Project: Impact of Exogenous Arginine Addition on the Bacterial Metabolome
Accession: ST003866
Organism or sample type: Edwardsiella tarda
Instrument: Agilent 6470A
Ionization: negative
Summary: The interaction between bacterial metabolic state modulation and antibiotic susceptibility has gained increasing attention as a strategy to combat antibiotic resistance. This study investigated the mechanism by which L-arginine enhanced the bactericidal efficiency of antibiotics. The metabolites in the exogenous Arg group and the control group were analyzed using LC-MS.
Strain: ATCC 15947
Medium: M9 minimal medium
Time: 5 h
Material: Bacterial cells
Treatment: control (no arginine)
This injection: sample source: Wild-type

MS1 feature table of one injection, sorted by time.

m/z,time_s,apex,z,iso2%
197.8891,82,1.1e6,-,-
234.8552,82,1.1e6,-,-
146.9648,83,4.2e6,-,-
146.0447,83,1.5e6,-,-
224.8030,84,5.8e6,-,-
226.8006,84,3.9e6,-,-
196.8420,84,1.8e6,-,-
283.9386,84,1.7e6,-,-
316.7389,84,1.5e6,-,-
284.9469,84,1.2e6,-,-
253.0091,84,8.8e5,-,-
228.7980,84,7.3e5,-,-
215.9042,85,4.5e6,-,-
217.9013,85,2.7e6,-,-
213.0163,85,2.6e6,-,-
235.9618,85,2.3e6,-,-
198.8390,85,1.0e6,-,-
225.9330,85,9.4e5,-,-
189.9562,85,9.0e5,-,-
251.8813,85,8.8e5,-,-
253.8782,85,8.2e5,-,-
341.1084,87,9.8e5,-,-
387.1141,87,8.5e5,-,-
203.9357,88,5.3e6,-,-
142.9950,88,4.5e6,-,-
174.9326,88,3.9e6,-,-
199.8728,88,2.8e6,-,-
209.9016,88,2.1e6,-,-
215.9360,88,1.8e6,-,-
204.9660,88,1.8e6,-,-
173.0058,88,1.7e6,-,-
201.8699,88,1.7e6,-,-
157.9302,88,1.6e6,-,-
269.9133,88,1.6e6,-,-
164.9036,88,1.5e6,-,-
176.9330,88,1.2e6,-,-
245.8555,88,1.2e6,-,-
132.9661,88,1.1e6,-,-
365.8609,88,9.8e5,-,-
204.9435,88,9.8e5,-,-
217.9350,88,7.3e5,-,-
336.8583,89,1.8e6,-,-
128.0088,90,1.6e6,-,-
542.0691,90,1.4e6,1,-
112.9979,90,9.2e5,-,-
237.9296,90,8.4e5,-,-
102.0184,91,1.3e6,-,-
130.9428,94,1.8e6,-,-
116.9501,94,8.8e5,-,-
118.9255,95,2.2e6,-,-
189.8694,95,1.1e6,-,-
114.9328,96,3.7e6,-,-
221.9462,96,3.6e6,-,-
216.8528,97,7.2e5,-,-
150.0409,97,8.1e5,-,-
173.9253,98,6.5e6,-,-
136.8904,98,1.3e6,-,-
145.9299,98,1.2e6,-,-
304.9471,98,9.5e5,-,-
311.8331,98,7.8e5,-,-
145.9224,98,7.5e5,-,-
134.8934,99,4.0e6,-,-
261.8506,99,4.0e6,-,-
163.8963,99,3.1e6,-,-
132.9222,99,2.8e6,-,-
100.9323,99,2.3e6,-,-
187.8727,99,1.4e6,-,-
165.8933,99,1.1e6,-,-
144.9223,99,6.4e6,-,-
356.8301,101,1.3e6,-,-
172.0241,101,7.7e5,-,-
257.9131,103,1.8e6,-,-
116.9043,103,8.7e5,-,-
112.9804,105,3.5e6,-,-
116.9317,105,9.2e5,-,-
213.9179,105,2.0e6,-,-
210.8831,105,9.5e5,-,-
212.8810,106,6.9e5,-,-
212.9100,107,3.3e6,-,-
309.9004,107,3.3e6,1,-
241.9129,107,2.7e6,-,-
283.8554,107,2.6e6,-,-
175.0237,107,2.2e6,1,-
275.9180,107,1.9e6,-,-
303.9130,107,1.8e6,-,-
265.8893,107,1.2e6,-,-
158.9898,107,1.2e6,-,-
333.8767,107,1.2e6,-,-
351.8427,107,1.1e6,-,-
293.8842,107,1.1e6,-,-
343.9052,107,7.4e5,-,-
353.8400,107,7.4e5,-,-
371.9003,107,7.1e5,-,-
154.9729,107,7.0e5,-,-
231.8841,107,2.2e6,-,-
197.9622,107,1.2e6,-,-
255.8605,107,1.2e6,-,-
275.8236,108,1.8e6,-,-
257.8568,108,1.1e6,-,-
113.3445,108,8.6e5,-,-
112.6262,108,8.0e5,-,-
285.8524,108,1.7e6,-,-
233.8812,108,7.9e5,-,-
112.9810,109,4.8e6,-,-
241.8819,111,8.4e5,-,-
273.8268,113,1.8e6,-,-
112.9771,113,1.1e6,-,-
239.9024,113,3.3e6,-,-
112.9627,113,2.6e6,-,-
116.9046,113,6.9e5,-,-
285.9082,114,4.6e6,-,-
197.8071,115,4.0e6,-,-
195.8100,115,3.2e6,-,-
199.8041,115,1.8e6,-,-
113.0080,115,1.5e6,-,-
112.9904,116,3.3e6,-,-
233.9464,118,4.8e6,1,-
157.0106,118,4.0e6,1,-
231.9670,118,1.2e6,-,-
283.9289,118,9.8e5,-,-
146.9818,118,8.2e5,-,-
223.9173,118,7.9e5,-,-
171.9459,118,7.4e5,-,-
350.8738,118,7.2e5,-,-
188.9483,118,1.6e6,-,-
218.9816,118,1.3e6,-,-
213.8884,118,9.0e5,-,-
112.9638,119,8.0e5,-,-
135.0301,119,1.5e6,-,-
112.9820,120,2.4e6,-,-
112.0155,122,4.2e6,1,-
256.9388,122,1.5e6,-,-
301.9355,122,1.1e6,-,-
239.9361,122,8.1e5,-,-
157.0135,123,6.6e6,1,-
111.0076,123,5.2e6,1,-
257.9466,123,1.8e6,1,-
181.0108,123,1.2e6,-,-
246.9831,123,1.1e6,-,-
153.8674,123,9.8e5,-,-
240.9660,123,8.2e5,-,-
178.9953,123,7.9e5,-,-
289.9362,123,7.2e5,-,-
183.9122,124,1.2e6,-,-
225.0011,124,1.0e6,-,-
112.9799,125,7.9e5,-,-
191.0188,126,1.1e6,-,-
163.8963,132,2.7e6,-,-
265.0480,132,2.4e6,1,-
165.8933,134,9.3e5,-,-
116.9199,144,1.5e6,-,-
180.0292,147,1.6e6,-,-
282.0838,150,1.0e6,1,-
178.9952,155,7.9e5,-,-
157.0132,156,3.9e6,1,-
117.0180,158,3.5e6,1,-
116.9198,158,1.4e6,-,-
198.9355,159,8.5e5,-,-
130.0497,164,2.7e6,1,-
116.9199,171,1.3e6,-,-
159.0287,188,1.0e6,-,-
116.9213,194,1.1e6,-,-
267.0727,206,9.4e5,-,-
282.0839,206,1.8e6,1,-
140.9848,218,9.4e5,-,-
216.0870,221,9.2e5,1,-
105.0181,231,3.8e6,-,-
102.0184,232,1.2e6,-,-
255.8217,241,1.7e6,-,-
116.9198,243,1.2e6,-,-
135.0285,249,1.1e6,-,-
257.8187,251,1.6e6,-,-
209.8330,276,2.1e6,-,-
116.9198,277,1.2e6,-,-
265.8506,278,1.2e6,-,-
750.2712,285,7.2e5,1,-
248.9599,285,9.9e5,-,-
131.0337,286,1.6e6,1,-
242.9429,286,1.4e6,-,-
127.0137,287,5.1e6,1,-
102.9555,287,1.5e6,-,-
126.0296,288,1.7e6,-,-
817.7313,288,1.5e6,2,-
560.1445,289,2.6e6,2,-
736.7042,289,1.6e6,2,-
461.5931,289,1.0e6,2,-
484.5956,289,9.0e5,2,-
450.0791,290,1.2e6,2,-
501.5873,291,1.3e6,2,-
929.2403,291,9.7e5,2,-
1272.8727,291,9.5e5,2,-
306.0938,291,9.1e5,-,-
655.6769,291,8.6e5,2,-
874.2549,291,7.3e5,-,-
620.5965,291,2.8e6,2,-
1191.8452,291,2.6e6,2,-
595.6629,291,2.3e6,2,-
595.1419,291,8.0e5,-,-
572.1141,291,7.0e5,1,-
1110.8188,292,4.2e6,2,-
516.1573,292,1.7e6,1,-
1029.7921,292,6.2e6,2,-
1161.3600,292,2.8e6,2,-
1303.3575,292,1.2e6,2,-
1040.7834,292,8.2e5,2,-
1384.3834,292,7.5e5,2,-
790.2200,293,6.0e6,2,-
887.7348,293,3.0e6,2,-
767.2171,293,2.9e6,2,-
871.2466,293,2.4e6,2,-
1141.3042,293,2.0e6,2,-
878.7294,293,1.9e6,2,-
1222.3305,293,1.8e6,2,-
1060.2772,293,1.8e6,2,-
782.6820,293,1.8e6,2,-
707.1954,293,1.8e6,2,-
959.7565,293,1.6e6,2,-
785.2092,293,1.5e6,2,-
952.2733,293,1.2e6,2,-
797.7025,293,1.0e6,2,-
189.0567,293,9.7e5,-,-
1354.4142,293,7.9e5,-,-
979.2501,294,1.7e6,2,-
806.7079,294,1.7e6,2,-
626.1689,294,1.3e6,2,-
701.6549,294,1.1e6,2,-
1322.8790,294,1.1e6,2,-
732.2604,294,4.8e6,1,10
353.1209,294,1.5e6,-,-
874.7492,294,1.1e6,2,-
707.2641,294,7.0e5,-,-
394.1249,295,4.2e6,1,-
709.1934,295,3.9e6,2,-
1241.8535,295,1.6e6,2,-
686.1899,295,1.4e6,2,-
1373.3884,295,1.3e6,1,19
704.1798,295,1.0e6,2,-
445.5730,295,8.3e5,2,-
490.1935,295,7.7e5,-,-
968.2881,295,5.7e6,2,-
1049.3154,295,4.3e6,2,-
1160.8274,295,2.8e6,2,-
865.7424,295,2.7e6,2,-
1079.8006,295,2.6e6,-,-
662.2433,295,2.4e6,1,-
274.0929,295,2.3e6,-,-
1130.3418,295,2.3e6,2,-
1027.3025,295,1.3e6,1,-
699.1420,295,1.2e6,1,-
641.2190,295,9.8e5,1,-
1211.3555,295,9.4e5,2,-
649.2438,295,7.6e5,1,-
784.7153,296,1.5e6,-,-
865.2489,297,9.7e5,-,-
898.2528,297,9.1e5,2,-
887.2616,297,6.3e6,2,-
545.1498,297,4.4e6,1,5
477.1719,297,3.3e6,1,-
998.7742,297,2.1e6,1,-
917.7476,297,2.0e6,-,-
817.2258,297,1.4e6,2,-
433.5679,297,1.2e6,2,-
999.2715,297,1.2e6,-,-
567.1314,297,7.8e5,-,-
665.2429,298,6.0e6,1,7
725.2078,298,4.9e6,2,-
112.0391,298,2.9e6,-,-
1203.4256,299,3.7e6,2,-
522.5981,299,2.1e6,2,-
652.2117,299,1.2e6,1,-
132.5493,299,1.1e6,-,-
736.1987,299,1.0e6,1,-
132.4936,299,9.9e5,-,-
735.2482,299,9.5e5,1,-
669.2141,299,8.2e5,1,-
783.2809,299,7.4e5,1,-
713.2041,299,7.0e5,-,-
621.2464,299,6.9e5,1,-
679.2583,299,5.2e6,1,9
752.2265,299,3.4e6,1,-
567.1523,299,2.4e6,2,-
144.9906,299,1.9e6,-,-
294.0839,299,1.6e6,1,-
134.8813,299,1.6e6,-,-
646.2586,299,7.6e5,-,-
134.8273,300,5.7e6,-,-
601.2007,300,3.9e6,1,-
1200.8944,301,1.1e6,-,-
816.2845,301,1.0e6,-,-
485.5636,301,8.4e5,-,-
134.9946,302,5.6e6,-,-
303.4847,302,4.3e6,-,-
303.3593,302,4.2e6,-,-
1232.4104,302,3.1e6,2,-
303.6098,302,2.7e6,-,-
134.8865,302,2.5e6,-,-
1263.4017,302,1.9e6,2,-
303.3706,302,1.6e6,-,-
1239.8887,302,1.5e6,2,-
303.4958,302,1.5e6,-,-
136.1041,302,1.4e6,-,-
303.7348,302,1.4e6,-,-
136.0484,302,1.3e6,-,-
1215.1089,302,1.1e6,-,-
1213.2267,302,1.1e6,3,-
563.1021,302,1.1e6,1,-
1215.0750,302,1.0e6,-,-
136.1598,302,9.5e5,-,-
303.6213,302,9.1e5,-,-
1219.1835,302,8.3e5,2,-
1205.4378,302,7.8e5,2,-
1221.4294,302,7.3e5,2,-
1237.4317,302,6.9e5,-,-
1235.4196,302,4.4e6,2,-
1213.6881,302,3.4e6,2,-
1214.5797,302,2.1e6,-,-
1219.4351,302,8.9e5,2,-
815.9519,303,1.0e6,-,-
590.7706,303,8.3e5,2,-
1214.2757,303,7.8e5,3,-
1214.6781,303,1.1e6,3,-
816.6179,303,8.1e5,-,-
1227.4360,304,2.0e6,2,-
1236.9244,304,1.7e6,-,-
1496.0479,305,2.8e6,2,-
194.0449,305,1.4e6,-,-
672.2637,305,1.1e6,1,-
997.0276,305,9.5e5,3,-
424.1104,305,4.1e6,1,-
107.0489,305,1.2e6,-,-
739.2766,305,1.1e6,1,-
942.3579,305,9.0e5,1,-
540.5969,305,7.0e5,2,-
698.7738,306,9.3e5,2,-
1011.0321,306,5.3e6,3,-
392.1459,306,2.4e6,1,-
376.0869,306,1.1e6,-,-
247.0220,306,1.0e6,-,-
1018.3583,306,7.4e5,3,-
357.0887,307,4.9e6,1,4
110.0235,307,4.1e6,-,-
616.1744,307,3.1e6,1,-
551.1627,307,2.8e6,1,-
442.1209,307,1.3e6,1,-
324.0943,307,1.1e6,-,-
131.0337,308,2.7e6,-,-
479.1777,308,2.4e6,1,-
153.0184,308,9.3e5,-,-
446.0922,308,6.9e5,1,-
202.0713,308,1.1e6,-,-
824.4290,309,1.2e6,1,14
464.2776,309,3.1e6,-,-
731.1685,309,1.3e6,1,-
264.0736,309,1.1e6,-,-
269.0778,310,4.2e6,1,5
204.0520,310,1.4e6,-,-
450.1627,310,1.2e6,1,-
911.4609,310,7.6e5,2,-
122.0599,310,6.9e5,-,-
750.1354,311,4.6e6,1,9
368.1209,311,3.1e6,-,-
505.1089,311,3.0e6,1,-
784.1515,311,4.0e6,1,-
677.2532,311,3.3e6,1,9
781.0650,311,1.5e6,1,-
267.0508,311,1.3e6,1,-
737.3123,311,1.0e6,1,-
671.3436,311,7.6e5,2,-
465.2811,311,7.5e5,-,-
474.1728,312,5.3e6,1,5
635.2802,312,4.0e6,2,-
803.3963,312,1.6e6,1,-
281.0251,312,1.4e6,-,-
183.0654,312,8.0e5,-,-
220.0471,312,7.1e5,-,-
234.0629,312,1.0e6,-,-
294.0982,312,1.0e6,-,-
588.2637,312,1.0e6,1,-
679.8224,312,8.7e5,2,-
293.1506,313,1.7e6,1,-
161.0447,314,4.0e6,1,-
518.2620,314,2.7e6,1,-
236.0786,314,1.6e6,-,-
229.0326,314,1.5e6,-,-
875.3921,314,1.1e6,1,-
346.1294,314,7.3e5,-,-
411.1269,315,1.3e6,-,-
746.3751,315,9.7e5,1,-
151.0391,316,4.4e6,1,-
376.1874,316,1.4e6,1,-
638.2847,316,8.9e5,1,-
780.4373,316,8.8e5,1,-
282.0981,316,7.3e5,-,-
514.2869,316,7.2e5,-,-
328.1035,316,7.2e5,-,-
368.1211,317,5.9e6,1,-
804.3550,317,5.9e6,1,12
415.5346,317,5.4e6,2,-
310.0931,317,3.2e6,1,-
202.0714,317,2.3e6,-,-
